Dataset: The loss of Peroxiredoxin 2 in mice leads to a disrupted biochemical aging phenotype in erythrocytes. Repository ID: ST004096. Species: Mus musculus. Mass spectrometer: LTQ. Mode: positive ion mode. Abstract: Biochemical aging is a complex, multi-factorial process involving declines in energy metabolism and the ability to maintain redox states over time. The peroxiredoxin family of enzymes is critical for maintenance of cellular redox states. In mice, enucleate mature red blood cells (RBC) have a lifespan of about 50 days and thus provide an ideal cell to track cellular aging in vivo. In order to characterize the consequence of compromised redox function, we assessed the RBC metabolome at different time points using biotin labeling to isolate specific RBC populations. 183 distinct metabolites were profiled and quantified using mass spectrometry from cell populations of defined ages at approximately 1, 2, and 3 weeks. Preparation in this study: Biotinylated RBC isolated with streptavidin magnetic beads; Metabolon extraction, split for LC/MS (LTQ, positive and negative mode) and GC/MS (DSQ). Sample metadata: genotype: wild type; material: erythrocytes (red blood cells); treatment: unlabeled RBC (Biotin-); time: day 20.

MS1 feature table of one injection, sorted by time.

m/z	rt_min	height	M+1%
836.3	4.93	1.4e4	-
745.6	4.93	1.4e4	-
336.1	4.93	1.1e4	-
542.2	4.94	8.2e4	37
498.2	4.94	7.2e4	34
503.3	4.94	6.0e4	35
332.1	4.94	5.5e4	-
813.1	4.94	3.2e4	-
358.2	4.94	1.8e4	-
435.2	4.94	1.7e4	-
439.3	4.94	1.3e4	-
639.6	4.94	1.1e4	-
377.3	4.95	7.2e4	31
591.4	4.95	6.0e4	-
586.3	4.95	5.6e4	43
404.0	4.95	4.5e4	-
635.5	4.95	2.7e4	-
386.3	4.95	2.1e4	-
518.6	4.95	1.7e4	-
663.5	4.95	1.2e4	-
356.1	4.95	5.7e4	39
399.3	4.95	5.2e4	-
630.3	4.95	3.2e4	-
378.2	4.95	2.2e4	-
679.6	4.95	1.4e4	-
388.2	4.96	3.2e4	-
361.2	4.96	2.5e4	-
473.5	4.96	2.0e4	-
348.1	4.97	6.7e4	-
352.2	4.97	5.4e4	-
389.2	4.97	4.9e4	-
351.2	4.97	3.2e4	-
390.3	4.97	2.8e4	-
296.2	4.97	2.2e4	-
113.2	4.97	1.7e4	-
156.3	4.97	1.4e4	-
453.4	4.97	2.5e4	-
904.0	4.97	1.2e4	-
411.1	4.98	8.8e4	-
706.3	4.98	2.3e4	-
808.7	4.98	1.3e4	-
594.2	4.98	1.2e4	-
824.3	4.98	1.1e4	-
483.2	4.98	1.1e4	-
826.4	4.99	4.3e4	53
576.2	4.99	3.5e4	-
507.4	4.99	1.8e4	-
520.3	4.99	1.3e4	-
578.4	4.99	1.2e4	-
523.1	5.00	3.0e4	-
505.4	5.00	3.0e4	42
607.1	5.00	1.3e4	-
609.4	5.00	1.2e4	-
328.1	5.00	6.1e4	-
311.2	5.00	5.6e4	-
500.3	5.00	2.5e4	47
676.3	5.00	2.0e4	-
101.2	5.00	1.9e4	-
334.3	5.00	1.9e4	-
567.1	5.00	1.3e4	-
616.5	5.00	1.2e4	-
463.5	5.01	3.4e4	-
466.1	5.01	3.3e4	-
242.2	5.01	2.4e4	-
467.2	5.01	2.4e4	-
291.3	5.01	2.3e4	-
618.6	5.01	2.2e4	-
448.2	5.01	2.1e4	-
469.4	5.01	2.0e4	-
471.4	5.01	1.3e4	-
502.3	5.01	1.0e4	-
512.2	5.02	2.6e4	-
403.3	5.02	2.0e4	-
690.1	5.02	1.3e4	-
437.3	5.02	4.6e4	-
836.0	5.02	2.0e4	-
430.3	5.02	1.5e4	-
490.3	5.02	1.5e4	-
806.4	5.03	3.4e4	-
805.3	5.03	2.7e4	-
452.2	5.03	1.6e4	-
856.0	5.03	1.3e4	-
714.4	5.03	1.2e4	-
486.3	5.03	1.2e4	-
608.3	5.03	1.1e4	-
586.5	5.03	1.1e4	-
496.4	5.03	1.1e4	-
247.3	5.04	4.9e4	-
482.3	5.04	1.2e4	-
639.9	5.04	1.2e4	-
654.8	5.04	1.1e4	-
690.3	5.05	7.5e4	43
243.1	5.05	6.1e4	-
316.4	5.05	5.9e4	-
427.2	5.05	2.9e4	-
526.3	5.05	1.8e4	-
403.7	5.05	1.6e4	-
570.8	5.05	1.6e4	-
600.3	5.05	5.6e4	40
334.0	5.05	4.2e4	-
649.4	5.05	3.2e4	-
434.6	5.05	2.5e4	-
522.6	5.05	1.6e4	-
674.8	5.05	1.2e4	-
656.4	5.05	1.1e4	-
605.4	5.06	6.6e4	45
649.5	5.06	5.0e4	-
561.4	5.06	4.9e4	43
326.3	5.06	4.8e4	-
556.3	5.06	3.7e4	-
644.3	5.06	3.3e4	-
688.4	5.06	2.5e4	-
371.3	5.06	1.7e4	-
529.0	5.06	1.4e4	-
551.4	5.06	1.1e4	-
263.3	5.07	7.7e4	-
686.4	5.07	5.4e4	-
214.2	5.07	5.1e4	-
835.2	5.07	4.7e4	-
662.8	5.07	3.2e4	-
408.5	5.07	2.8e4	-
478.1	5.07	2.4e4	-
462.5	5.07	1.6e4	-
626.8	5.07	1.2e4	-
412.1	5.07	8.8e4	-
237.2	5.07	7.6e4	28
284.3	5.07	4.4e4	-
413.2	5.07	4.1e4	-
258.1	5.07	3.8e4	-
436.4	5.07	2.4e4	-
376.5	5.07	1.5e4	-
719.3	5.07	1.2e4	-
580.5	5.07	1.2e4	-
104.2	5.08	8.1e4	-
807.4	5.08	5.1e4	-
255.2	5.08	4.6e4	-
495.7	5.08	3.5e4	-
684.5	5.08	2.9e4	-
294.2	5.08	2.7e4	-
607.5	5.08	2.6e4	-
295.3	5.08	2.5e4	-
341.5	5.08	2.4e4	-
814.3	5.08	2.2e4	-
635.5	5.08	2.1e4	-
276.0	5.08	2.0e4	-
710.2	5.08	1.9e4	-
683.2	5.08	1.8e4	-
665.4	5.08	1.7e4	-
592.5	5.08	1.6e4	-
568.3	5.08	1.4e4	-
612.2	5.08	1.2e4	-
259.2	5.09	4.5e4	-
708.3	5.09	2.3e4	-
595.6	5.09	2.1e4	-
670.3	5.09	2.0e4	-
472.2	5.09	1.8e4	-
610.4	5.09	1.7e4	-
514.3	5.09	1.6e4	-
713.1	5.09	1.4e4	-
698.3	5.09	1.0e4	-
532.1	5.09	1.0e4	-
475.1	5.09	8.8e4	-
528.2	5.09	5.3e4	26
830.7	5.09	5.3e4	-
460.2	5.09	5.1e4	49
854.1	5.09	4.2e4	-
848.0	5.09	3.6e4	-
850.1	5.09	3.4e4	-
517.2	5.09	2.8e4	-
852.9	5.09	2.7e4	-
525.0	5.09	2.5e4	-
488.1	5.09	2.5e4	-
586.1	5.09	2.5e4	46
515.3	5.09	1.7e4	-
450.4	5.09	1.6e4	-
544.3	5.09	1.5e4	-
588.2	5.09	1.5e4	-
726.3	5.09	1.3e4	-
631.4	5.09	1.3e4	-
516.3	5.09	1.2e4	-
674.3	5.09	1.2e4	-
415.2	5.10	7.3e4	-
563.5	5.10	3.7e4	-
785.4	5.10	2.5e4	-
814.1	5.10	2.5e4	-
564.7	5.10	2.3e4	-
570.3	5.10	2.2e4	-
523.2	5.10	1.9e4	-
652.5	5.10	1.7e4	-
728.4	5.10	1.3e4	-
558.3	5.11	3.9e4	-
222.2	5.11	2.1e4	-
614.3	5.11	2.1e4	-
632.0	5.11	1.6e4	-
471.2	5.11	1.4e4	-
560.2	5.11	1.4e4	-
545.3	5.11	1.3e4	-
722.8	5.11	1.3e4	-
313.2	5.11	4.6e4	-
338.1	5.11	3.9e4	-
